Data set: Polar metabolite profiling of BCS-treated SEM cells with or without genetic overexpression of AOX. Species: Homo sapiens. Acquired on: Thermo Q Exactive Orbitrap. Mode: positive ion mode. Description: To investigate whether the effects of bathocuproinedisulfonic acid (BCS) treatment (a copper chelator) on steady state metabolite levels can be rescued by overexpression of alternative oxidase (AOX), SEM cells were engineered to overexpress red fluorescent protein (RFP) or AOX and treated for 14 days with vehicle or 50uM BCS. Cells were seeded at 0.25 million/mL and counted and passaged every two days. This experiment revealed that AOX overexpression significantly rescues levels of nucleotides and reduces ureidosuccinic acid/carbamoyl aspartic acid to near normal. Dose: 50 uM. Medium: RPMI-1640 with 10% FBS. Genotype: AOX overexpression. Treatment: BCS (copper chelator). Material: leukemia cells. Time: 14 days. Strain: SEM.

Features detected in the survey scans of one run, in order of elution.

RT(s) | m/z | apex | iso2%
783 | 708.504 | 3.4e4 | -
784 | 993.098 | 3.4e4 | -
788 | 190.049 | 7.4e4 | -
788 | 366.064 | 3.2e4 | -
801 | 988.699 | 3.3e4 | -
806 | 618.067 | 3.7e4 | -
808 | 988.638 | 4.6e4 | -
809 | 127.061 | 6.3e4 | -
811 | 185.153 | 3.9e4 | -
812 | 193.002 | 3.2e4 | -
814 | 199.091 | 6.6e4 | -
814 | 191.076 | 4.0e4 | -
815 | 177.108 | 3.6e4 | -
819 | 246.180 | 1.9e5 | -
819 | 136.100 | 9.8e4 | -
819 | 84.080 | 6.2e4 | -
819 | 154.130 | 5.1e4 | -
819 | 423.030 | 3.8e4 | -
819 | 172.141 | 3.3e4 | -
820 | 665.125 | 4.5e5 | -
820 | 366.038 | 3.3e5 | -
820 | 154.123 | 1.8e5 | -
820 | 276.070 | 1.7e5 | -
820 | 286.055 | 1.3e5 | -
820 | 476.194 | 1.2e5 | -
820 | 194.044 | 1.0e5 | -
820 | 90.094 | 8.8e4 | -
820 | 258.060 | 8.5e4 | -
820 | 101.071 | 8.4e4 | -
820 | 687.104 | 8.0e4 | -
820 | 385.071 | 7.8e4 | -
820 | 137.116 | 7.5e4 | -
820 | 212.055 | 6.9e4 | -
820 | 407.052 | 6.0e4 | -
820 | 401.048 | 5.8e4 | -
820 | 555.143 | 5.0e4 | -
820 | 464.002 | 5.0e4 | -
820 | 464.371 | 4.2e4 | -
820 | 468.180 | 4.1e4 | -
820 | 422.034 | 3.5e4 | -
820 | 270.278 | 3.5e4 | -
820 | 118.065 | 3.5e4 | -
822 | 388.020 | 9.6e4 | -
822 | 382.013 | 6.1e4 | -
822 | 167.081 | 3.3e4 | -
825 | 618.067 | 4.8e4 | -
833 | 714.553 | 8.1e4 | -
833 | 714.971 | 5.6e4 | -
834 | 779.510 | 9.6e4 | -
836 | 779.601 | 9.0e4 | -
836 | 165.091 | 3.2e4 | -
837 | 779.329 | 7.3e4 | -
837 | 779.875 | 5.2e4 | -
837 | 221.003 | 3.9e4 | -
839 | 714.636 | 1.3e5 | -
840 | 714.720 | 1.1e5 | -
840 | 714.804 | 8.6e4 | -
840 | 618.192 | 3.6e4 | -
840 | 161.096 | 3.2e4 | -
842 | 70.065 | 1.4e5 | -
842 | 212.149 | 3.8e4 | -
842 | 202.143 | 3.6e4 | -
842 | 344.226 | 3.1e4 | -
843 | 175.111 | 2.6e5 | -
843 | 993.297 | 5.8e4 | -
843 | 157.108 | 5.7e4 | -
843 | 237.080 | 3.3e4 | -
843 | 229.143 | 3.1e4 | -
845 | 158.092 | 3.0e5 | -
845 | 185.118 | 1.1e5 | -
845 | 238.114 | 5.6e4 | -
845 | 235.056 | 4.9e4 | -
846 | 70.065 | 1.7e5 | -
846 | 207.109 | 1.6e5 | -
846 | 175.125 | 1.6e5 | -
846 | 779.420 | 8.6e4 | -
846 | 138.105 | 8.4e4 | -
846 | 179.090 | 7.1e4 | -
846 | 779.784 | 6.9e4 | -
846 | 175.129 | 6.8e4 | -
846 | 253.096 | 6.0e4 | -
846 | 229.090 | 5.8e4 | -
846 | 621.438 | 5.6e4 | -
846 | 175.106 | 4.6e4 | -
846 | 175.058 | 4.3e4 | -
846 | 254.092 | 4.3e4 | -
846 | 213.074 | 4.1e4 | -
846 | 219.108 | 4.0e4 | -
846 | 167.154 | 4.0e4 | -
846 | 326.252 | 3.8e4 | -
846 | 131.162 | 3.5e4 | -
846 | 153.127 | 3.4e4 | -
846 | 371.210 | 3.4e4 | -
846 | 391.051 | 3.4e4 | -
846 | 121.028 | 3.3e4 | -
848 | 176.116 | 5.0e5 | -
848 | 197.101 | 4.2e5 | -
848 | 130.097 | 2.3e5 | -
848 | 184.130 | 1.9e5 | -
848 | 219.082 | 1.7e5 | -
848 | 167.103 | 9.9e4 | -
848 | 75.075 | 7.2e4 | -
848 | 187.131 | 6.1e4 | -
848 | 448.348 | 4.4e4 | -
848 | 199.096 | 4.2e4 | -
848 | 558.983 | 3.8e4 | -
848 | 381.219 | 3.3e4 | -
848 | 386.205 | 3.2e4 | -
850 | 175.112 | 2.9e5 | -
850 | 185.136 | 9.0e4 | -
850 | 125.038 | 5.7e4 | -
850 | 127.111 | 3.3e4 | -
850 | 203.222 | 3.1e4 | -
851 | 72.081 | 1.9e5 | -
851 | 218.186 | 1.7e5 | -
851 | 263.104 | 3.3e4 | -
851 | 122.084 | 3.3e4 | -
851 | 239.163 | 3.1e4 | -
853 | 185.118 | 1.2e5 | -
853 | 175.131 | 5.1e4 | -
853 | 175.104 | 3.8e4 | -
853 | 174.992 | 3.3e4 | -
853 | 213.184 | 3.3e4 | -
854 | 141.138 | 8.8e4 | -
854 | 538.162 | 3.2e4 | -
854 | 179.106 | 3.1e4 | -
856 | 457.302 | 4.2e4 | -
857 | 123.040 | 2.5e5 | -
857 | 428.034 | 3.7e4 | -
860 | 710.501 | 3.2e4 | -
865 | 993.298 | 3.6e4 | -
870 | 322.909 | 3.7e4 | -
876 | 189.134 | 7.5e4 | -
876 | 521.063 | 3.2e4 | -
882 | 382.875 | 3.1e4 | -
884 | 211.132 | 3.2e4 | -
888 | 709.641 | 3.3e4 | -
895 | 127.075 | 3.8e4 | -
896 | 827.917 | 5.2e4 | -
896 | 710.501 | 3.6e4 | -
904 | 89.107 | 1.2e5 | -
906 | 111.091 | 3.5e5 | -
906 | 193.002 | 3.6e4 | -
909 | 828.418 | 4.6e4 | -
909 | 252.188 | 3.5e4 | -
910 | 139.123 | 3.9e5 | -
910 | 257.932 | 1.3e5 | -
910 | 125.107 | 6.9e4 | -
910 | 262.887 | 5.7e4 | -
910 | 171.102 | 5.1e4 | -
912 | 993.499 | 3.4e4 | -
913 | 230.174 | 3.2e4 | -
916 | 709.641 | 4.2e4 | -
916 | 198.112 | 3.4e4 | -
916 | 175.015 | 3.3e4 | -
916 | 273.253 | 3.1e4 | -
918 | 182.165 | 4.8e4 | -
918 | 186.196 | 4.2e4 | -
918 | 183.138 | 3.3e4 | -
918 | 180.102 | 3.2e4 | -
920 | 456.936 | 5.9e4 | -
921 | 168.138 | 3.9e4 | -
923 | 158.117 | 4.5e4 | -
923 | 199.133 | 3.8e4 | -
924 | 284.196 | 6.0e4 | -
924 | 116.045 | 4.8e4 | -
924 | 172.169 | 3.6e4 | -
927 | 464.371 | 4.0e4 | -
930 | 139.018 | 1.1e5 | -
937 | 296.044 | 5.0e4 | -
937 | 87.104 | 4.0e4 | -
944 | 241.154 | 5.9e4 | -
944 | 180.044 | 5.9e4 | -
949 | 798.991 | 3.4e4 | -
949 | 166.064 | 3.1e4 | -
952 | 165.091 | 3.1e4 | -
957 | 164.067 | 1.8e5 | -
957 | 271.226 | 3.2e4 | -
962 | 157.086 | 4.3e4 | -
965 | 143.106 | 4.4e4 | -
966 | 256.983 | 3.7e4 | -
966 | 159.065 | 3.6e4 | -
966 | 157.122 | 3.3e4 | -
971 | 400.884 | 3.1e4 | -
976 | 378.898 | 3.9e4 | -
979 | 82.013 | 4.7e4 | -
979 | 173.117 | 4.1e4 | -
979 | 136.105 | 3.4e4 | -
980 | 346.980 | 3.5e4 | -
984 | 141.051 | 4.7e4 | -
985 | 367.092 | 4.4e4 | -
987 | 257.967 | 3.7e4 | -
993 | 233.967 | 5.3e4 | -
994 | 124.041 | 3.4e4 | -
996 | 158.165 | 2.4e5 | -
996 | 221.016 | 3.3e4 | -
998 | 311.944 | 5.2e4 | -
1001 | 375.935 | 7.1e4 | -
1001 | 280.982 | 3.8e4 | -
1002 | 125.038 | 3.5e4 | -
